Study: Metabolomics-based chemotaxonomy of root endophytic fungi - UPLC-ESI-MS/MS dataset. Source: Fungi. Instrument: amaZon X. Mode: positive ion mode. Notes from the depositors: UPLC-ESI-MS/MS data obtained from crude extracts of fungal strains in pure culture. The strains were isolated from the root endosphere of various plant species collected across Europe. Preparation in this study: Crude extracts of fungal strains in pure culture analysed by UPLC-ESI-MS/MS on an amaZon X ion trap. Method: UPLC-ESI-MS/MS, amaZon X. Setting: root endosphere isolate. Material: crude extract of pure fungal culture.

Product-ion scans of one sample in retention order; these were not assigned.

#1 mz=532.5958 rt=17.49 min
(170.9905, 3), (175.0777, 4), (183.1314, 3), (185.1447, 3), (187.0004, 2), (189.0222, 2), (205.0984, 5), (213.1201, 18), (214.0553, 3), (231.0990, 100), (232.1155, 15), (233.1169, 4), (249.0386, 7), (250.1427, 3), (417.3292, 21), (418.2799, 2), (462.3238, 2), (472.0063, 3), (489.2510, 3), (496.7668, 4), (497.3383, 98), (498.0260, 7), (498.3860, 36), (499.2928, 6), (513.8676, 2), (514.3358, 6), (514.9654, 39), (515.3288, 78), (515.8665, 8), (516.3141, 14)

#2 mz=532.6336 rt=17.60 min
(151.0803, 3), (175.2141, 5), (185.1510, 5), (203.1223, 3), (213.1236, 29), (214.0757, 4), (216.0261, 4), (227.1614, 4), (231.0807, 84), (232.0698, 14), (233.1171, 2), (249.0846, 3), (287.1201, 2), (403.0031, 2), (417.2737, 16), (462.4305, 2), (464.1236, 2), (473.3069, 5), (479.4755, 3), (487.2627, 2), (488.4132, 3), (496.4662, 2), (496.6822, 2), (497.3222, 100), (498.3277, 33), (499.1750, 3), (513.3025, 4), (513.9374, 2), (514.4375, 18), (514.8698, 35), (515.2728, 98), (515.8071, 10), (516.2791, 11)

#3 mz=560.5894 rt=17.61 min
(241.1972, 18), (255.2175, 100), (256.2806, 25), (266.2092, 15), (269.1074, 25), (270.2876, 19), (275.1155, 18), (297.2539, 14), (311.2568, 17), (351.2220, 14), (355.0095, 15), (361.0109, 25), (361.2435, 26), (366.2404, 17), (429.2410, 17), (469.2040, 20), (490.9955, 14), (492.3288, 15), (495.3344, 17), (497.2092, 23), (503.2667, 26), (514.9206, 26), (516.4396, 36), (519.1469, 17), (523.4512, 16), (524.4185, 32), (538.9299, 19), (540.9062, 15), (541.3297, 35), (542.0374, 36), (542.3916, 75), (543.1507, 91), (543.3431, 39), (543.7675, 14), (544.4139, 43), (549.8048, 17)

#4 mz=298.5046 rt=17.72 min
(107.0770, 15), (133.0698, 16), (137.0217, 26), (148.1151, 30), (149.1805, 21), (180.0611, 23), (196.1154, 20), (215.0216, 31), (233.2094, 31), (239.0533, 29), (242.1492, 41), (248.7406, 41), (249.9603, 34), (251.0089, 49), (252.8183, 69), (254.7591, 79), (261.1780, 48), (266.1746, 60), (271.2386, 32), (279.1395, 100), (279.8910, 16), (280.2442, 60), (281.0531, 54)

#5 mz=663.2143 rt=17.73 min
(218.1156, 5), (231.1781, 3), (233.1035, 6), (269.2909, 5), (283.1979, 3), (335.0313, 3), (336.1559, 70), (337.1360, 14), (396.4283, 2), (399.8974, 2), (449.2672, 29), (450.2596, 7), (469.2454, 2), (484.2867, 3), (495.2108, 31), (496.2321, 17), (523.4779, 2), (540.3902, 5), (542.2104, 2), (543.4119, 6), (544.4029, 4), (549.2349, 75), (550.2681, 22), (551.2834, 100), (551.8726, 11), (552.2906, 35), (573.1472, 3), (599.1581, 4), (606.3276, 3), (607.2989, 94), (608.3679, 21), (619.3603, 2), (641.7745, 4), (644.6766, 5), (647.3251, 3), (661.5762, 3)

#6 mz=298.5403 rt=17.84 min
(112.9809, 41), (179.9661, 92), (186.8510, 45), (201.0843, 37), (213.2095, 25), (237.1469, 41), (239.1649, 42), (252.7786, 75), (256.7266, 25), (270.2529, 81), (273.7831, 48), (275.1780, 25), (276.2393, 32), (278.0842, 28), (279.3011, 49), (279.7448, 100), (280.0943, 86), (280.7123, 28), (281.0960, 51), (282.2722, 43), (295.8123, 25), (296.2120, 30)

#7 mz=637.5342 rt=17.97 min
(217.8969, 15), (269.0152, 13), (284.1703, 23), (301.2193, 37), (302.2404, 14), (335.2933, 36), (353.3463, 15), (357.2012, 100), (358.1872, 15), (359.2631, 82), (360.1122, 14), (483.3362, 16), (487.9594, 13), (508.5530, 12), (530.6155, 23), (546.6384, 13), (549.2799, 12), (556.4354, 18), (558.0792, 12), (566.8049, 26), (579.8584, 13), (591.6529, 12), (593.4062, 22), (600.3099, 14), (604.2681, 24), (612.5256, 16), (614.5556, 14), (617.5215, 82), (618.2756, 21), (618.5679, 47), (619.0270, 30), (619.2059, 35), (619.5848, 43), (620.4352, 15), (635.7706, 26), (637.5435, 22)

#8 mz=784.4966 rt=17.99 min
(436.1508, 28), (504.2613, 48), (542.4946, 28), (554.7094, 29), (597.3740, 36), (598.3398, 46), (599.3352, 40), (601.5551, 38), (608.5538, 27), (624.3974, 27), (643.4320, 28), (669.8719, 56), (693.3190, 25), (715.5232, 34), (720.0482, 29), (721.5905, 54), (722.4864, 100), (736.3984, 30), (736.8491, 34), (737.3639, 33), (740.8602, 33), (745.9930, 31), (747.5667, 40), (749.5562, 32), (761.9412, 53), (763.5729, 41), (764.2941, 81), (764.6844, 39), (765.4753, 51), (766.1447, 28), (766.5989, 42), (767.3528, 40), (778.8853, 45), (779.4952, 36), (780.4660, 41), (782.6179, 32)

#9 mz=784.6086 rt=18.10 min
(494.1755, 23), (503.3032, 19), (515.5219, 28), (521.6155, 26), (553.1785, 22), (598.4219, 37), (599.3071, 59), (613.4288, 21), (614.4598, 33), (638.6878, 22), (653.3102, 23), (654.4250, 19), (676.5844, 24), (704.8456, 27), (706.6144, 20), (713.9343, 26), (720.4929, 19), (722.5031, 100), (736.3734, 25), (737.3805, 48), (738.0515, 39), (741.7190, 44), (747.3904, 21), (750.9624, 27), (758.2497, 23), (760.2991, 22), (764.1938, 38), (764.4623, 32), (764.6385, 43), (765.2733, 49), (765.6116, 37), (766.0551, 32), (766.7695, 26), (767.2578, 44), (782.5638, 27), (782.9888, 20)

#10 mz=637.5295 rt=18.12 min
(303.2593, 43), (337.1542, 45), (357.2496, 48), (359.2486, 58), (396.9906, 35), (536.7090, 21), (541.5844, 40), (549.0219, 24), (556.3249, 30), (557.3712, 24), (569.2093, 23), (576.6516, 26), (580.9839, 23), (589.9595, 41), (591.0644, 35), (591.5223, 61), (592.9753, 35), (595.8969, 54), (596.3229, 25), (598.4180, 28), (599.6655, 30), (600.5287, 26), (601.4647, 26), (602.4940, 35), (611.2675, 25), (614.4011, 25), (615.6395, 32), (617.3950, 54), (618.2300, 27), (618.5566, 28), (619.2445, 100), (619.5430, 45), (619.9141, 63), (620.5296, 40), (621.6597, 32), (635.4791, 36)

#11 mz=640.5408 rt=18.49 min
(186.1582, 8), (187.0219, 4), (196.1552, 100), (197.2021, 12), (214.1014, 50), (314.2026, 4), (315.0876, 4), (330.7704, 7), (331.8035, 3), (427.2945, 15), (428.2359, 6), (468.7093, 3), (527.2390, 45), (528.3676, 7), (540.9716, 3), (542.6852, 6), (561.2035, 11), (568.4546, 6), (570.4762, 4), (575.0781, 5), (592.7416, 5), (593.4675, 4), (594.0737, 5), (594.6294, 4), (595.4581, 8), (608.6127, 4), (610.8030, 3), (611.9816, 4), (612.2849, 15), (613.3493, 6), (617.6816, 6), (618.2766, 6), (622.5853, 9), (626.4273, 3), (631.4593, 3), (638.1235, 4)

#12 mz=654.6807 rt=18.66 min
(186.1324, 8), (196.1505, 93), (199.9464, 7), (200.1522, 10), (210.1260, 100), (211.1125, 11), (214.1087, 62), (215.2399, 12), (228.1615, 20), (272.9283, 7), (314.1489, 8), (413.3778, 8), (427.2615, 14), (441.1957, 28), (445.0222, 9), (527.2549, 31), (540.2765, 7), (541.2406, 50), (542.2950, 17), (552.6247, 11), (553.3842, 8), (553.7305, 36), (554.7163, 20), (556.5803, 9), (568.4836, 13), (571.9132, 6), (580.9896, 8), (595.5814, 8), (607.5181, 9), (609.4346, 13), (609.8698, 8), (626.2432, 22), (630.5535, 6), (634.8868, 8), (635.6071, 7), (636.2440, 15)

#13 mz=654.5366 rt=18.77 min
(196.1175, 63), (197.1870, 7), (200.1143, 7), (210.1264, 100), (214.1395, 44), (215.0525, 8), (228.1687, 20), (244.1179, 9), (282.0695, 6), (330.7355, 6), (427.2928, 16), (428.4164, 6), (436.8663, 7), (441.2159, 19), (445.1877, 7), (458.5066, 6), (459.1568, 6), (494.8705, 6), (527.1993, 20), (528.1985, 12), (541.2452, 29), (541.3275, 7), (542.2115, 6), (552.6921, 8), (553.7498, 27), (554.5955, 13), (565.6650, 6), (606.3324, 8), (608.4999, 14), (609.4601, 9), (617.2391, 7), (625.9301, 7), (626.2857, 23), (634.3375, 6), (634.6562, 6), (636.1345, 8)

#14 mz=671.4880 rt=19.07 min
(210.0328, 5), (623.3705, 2), (629.4907, 6), (640.4597, 6), (641.1160, 9), (651.0219, 14), (653.3697, 4), (654.2867, 100), (655.3461, 46), (655.8165, 3)

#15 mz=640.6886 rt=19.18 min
(186.0453, 8), (196.1221, 100), (198.1145, 3), (214.1286, 50), (215.0248, 3), (215.9102, 3), (313.7724, 4), (314.1705, 8), (332.1810, 7), (399.1161, 2), (415.1493, 3), (427.2393, 23), (428.0764, 4), (429.1367, 6), (444.3089, 4), (445.1682, 8), (499.2718, 6), (527.2645, 41), (528.1686, 3), (539.5535, 4), (540.3336, 4), (565.8130, 3), (568.1476, 3), (574.3119, 4), (574.6720, 2), (583.7740, 2), (587.9288, 5), (593.8967, 3), (595.4454, 5), (603.5842, 5), (612.2480, 9), (613.4755, 2), (613.9354, 4), (614.3218, 3), (617.0426, 4), (620.5690, 4)

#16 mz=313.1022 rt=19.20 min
(103.1405, 22), (107.0216, 29), (120.9904, 54), (131.0843, 41), (145.1154, 23), (152.1786, 20), (157.1465, 15), (174.1468, 18), (213.0843, 17), (218.9282, 29), (220.2093, 12), (224.1781, 11), (228.1471, 17), (229.2405, 30), (231.1780, 23), (237.0854, 100), (237.2085, 39), (239.2436, 19), (240.0857, 23), (240.8345, 17), (252.8614, 37), (257.1694, 26), (263.2405, 21), (265.9299, 14), (267.0845, 18), (272.1466, 18), (283.1152, 13), (285.0533, 23), (286.9907, 11), (291.8338, 21), (293.1694, 58), (293.8657, 22), (295.1241, 16), (296.0535, 17), (304.9290, 37)

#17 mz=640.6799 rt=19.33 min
(186.0838, 8), (196.0842, 100), (197.1531, 16), (214.0813, 43), (215.0945, 10), (227.1780, 3), (269.1157, 3), (314.2031, 8), (399.0522, 8), (427.2347, 36), (428.2015, 7), (494.5843, 4), (509.2094, 7), (512.3559, 2), (527.2979, 26), (528.2607, 10), (553.8970, 3), (565.8986, 2), (566.6839, 3), (568.5477, 4), (572.2100, 3), (574.2455, 4), (583.1791, 4), (595.6418, 3), (596.4850, 4), (611.4829, 6), (612.2990, 18), (613.2851, 4), (615.3555, 3)

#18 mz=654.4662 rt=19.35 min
(187.1467, 7), (196.0491, 63), (196.2188, 12), (197.0490, 6), (197.2360, 7), (210.1203, 100), (214.1047, 55), (228.1408, 25), (269.1777, 7), (279.1156, 7), (313.2101, 9), (314.2180, 7), (321.8343, 5), (412.1561, 5), (413.3132, 9), (427.2256, 15), (430.9912, 5), (441.2817, 6), (442.2418, 8), (527.2151, 12), (527.3628, 5), (528.2660, 8), (541.2523, 49), (541.8311, 5), (542.2537, 26), (597.4703, 4), (607.2117, 14), (608.2131, 11), (609.5580, 8), (625.9296, 14), (626.4630, 25), (635.3469, 10), (636.3870, 7), (640.3077, 7), (646.2098, 5), (651.8110, 4)

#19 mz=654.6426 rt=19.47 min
(186.0737, 14), (196.1166, 79), (197.0610, 5), (200.0869, 9), (210.1181, 100), (211.1425, 15), (214.1116, 59), (215.1707, 4), (228.0420, 33), (282.2029, 4), (283.2095, 7), (296.8657, 5), (314.1068, 15), (327.9294, 5), (328.2311, 4), (415.0530, 4), (427.2607, 21), (428.3009, 8), (441.1982, 34), (442.3174, 5), (445.1220, 4), (458.9023, 4), (460.2408, 7), (514.3726, 5), (525.6942, 4), (527.2633, 36), (528.1869, 7), (541.2268, 38), (542.2658, 5), (543.2718, 4), (607.6510, 5), (626.3174, 29), (627.4592, 8), (635.4282, 4), (636.8710, 4), (648.1467, 4)

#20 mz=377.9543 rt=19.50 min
(121.1155, 12), (129.1193, 23), (155.1154, 22), (157.1362, 74), (158.0547, 13), (159.1368, 88), (160.0654, 26), (169.1348, 18), (171.1144, 59), (183.1697, 13), (185.1017, 13), (196.0718, 20), (197.1516, 31), (199.1337, 19), (215.1534, 28), (227.0530, 19), (239.1992, 21), (249.0715, 20), (251.1191, 100), (253.1700, 83), (269.2067, 17), (271.1263, 14), (275.2729, 13), (279.2021, 17), (281.2032, 24), (290.1110, 25), (292.9592, 18), (293.1890, 33), (295.2433, 44), (307.2217, 23), (309.1954, 16), (319.9812, 19), (320.8028, 14), (358.2830, 23), (358.7007, 23), (361.1331, 19)
